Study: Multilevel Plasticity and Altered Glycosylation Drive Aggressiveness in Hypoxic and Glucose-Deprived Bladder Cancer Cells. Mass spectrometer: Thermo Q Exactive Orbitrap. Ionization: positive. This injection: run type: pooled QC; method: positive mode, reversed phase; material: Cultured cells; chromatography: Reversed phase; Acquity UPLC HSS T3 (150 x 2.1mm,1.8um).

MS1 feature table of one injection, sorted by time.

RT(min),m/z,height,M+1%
0.06,241.0681,6.6e4,-
0.08,98.5176,8.0e4,-
0.08,84.0858,7.0e4,-
0.08,125.9945,6.9e4,-
0.10,136.0307,3.5e5,-
0.10,141.9672,1.9e5,-
0.10,128.9593,8.1e4,-
0.10,143.0492,6.3e4,-
0.12,113.9706,3.4e5,-
0.12,113.9971,1.7e5,-
0.15,125.9781,5.9e4,-
0.15,132.9706,5.8e4,-
0.15,102.9481,5.4e4,-
0.15,143.0293,5.1e4,-
0.17,136.0158,1.8e5,-
0.17,130.9611,8.3e4,-
0.17,80.0253,6.3e4,-
0.19,90.0089,1.7e5,-
0.19,139.0187,7.1e4,-
0.19,172.1120,5.7e4,-
0.21,120.0175,9.4e4,-
0.21,107.0706,7.4e4,-
0.21,106.9431,7.1e4,-
0.21,237.1161,5.4e4,-
0.23,120.0314,1.2e5,-
0.25,141.9524,1.1e5,-
0.25,170.0965,7.0e4,-
0.25,98.5386,5.1e4,-
0.28,130.9771,1.2e5,-
0.28,130.9613,8.1e4,-
0.28,249.9702,6.8e4,-
0.28,120.0194,6.4e4,-
0.32,163.9767,6.2e4,-
0.32,172.9933,5.6e4,-
0.32,199.0128,5.5e4,-
0.32,89.5104,5.3e4,-
0.34,99.0141,3.1e5,-
0.34,141.9684,1.4e5,-
0.34,141.9532,1.0e5,-
0.34,127.0215,7.1e4,-
0.34,242.0346,7.1e4,-
0.34,74.0689,7.0e4,-
0.34,115.5389,6.9e4,-
0.34,281.1650,6.2e4,-
0.34,155.1431,5.5e4,-
0.36,139.0207,9.0e4,-
0.36,241.0682,8.8e4,-
0.36,130.9713,8.3e4,-
0.36,141.9138,8.0e4,-
0.36,132.9706,6.0e4,-
0.36,292.0602,4.9e4,-
0.38,325.9203,6.7e4,-
0.40,136.0310,2.4e5,-
0.40,136.0164,1.7e5,-
0.40,109.0764,6.0e4,-
0.43,102.9481,6.1e4,-
0.43,100.9322,5.7e4,-
0.43,100.0842,5.7e4,-
0.45,186.0085,6.1e4,-
0.47,113.9716,1.7e5,-
0.47,90.0919,6.9e4,-
0.47,175.1119,6.2e4,-
0.47,110.0605,6.0e4,-
0.47,173.0134,5.5e4,-
0.49,135.9804,1.6e5,-
0.49,113.9324,1.6e5,-
0.49,160.9721,8.8e4,-
0.49,130.9267,7.9e4,-
0.49,182.9918,7.1e4,-
0.49,124.0187,6.1e4,-
0.49,130.0434,5.0e4,-
0.51,99.0142,3.2e5,-
0.51,113.9601,1.7e5,-
0.51,130.9774,1.1e5,-
0.51,113.9607,9.8e4,-
0.51,101.9503,7.0e4,-
0.51,96.9613,5.4e4,-
0.53,90.0090,1.6e5,-
0.53,160.9726,7.5e4,-
0.53,117.9461,6.5e4,-
0.53,120.0284,5.9e4,-
0.55,119.9606,7.4e4,-
0.55,164.1151,6.6e4,-
0.55,184.9856,6.5e4,-
0.55,172.9932,6.1e4,-
0.55,119.0495,5.7e4,-
0.57,293.1188,1.3e5,-
0.57,141.9137,9.6e4,-
0.57,303.1473,7.8e4,-
0.57,150.0913,7.0e4,-
0.57,247.9037,6.4e4,-
0.60,141.9646,1.6e5,-
0.60,147.1624,9.5e4,-
0.60,105.9556,7.2e4,-
0.60,105.0339,6.8e4,-
0.60,141.9826,5.9e4,-
0.62,102.1157,8.9e4,-
0.62,179.0720,5.4e4,-
0.64,74.0330,1.6e5,-
0.64,85.0892,1.2e5,-
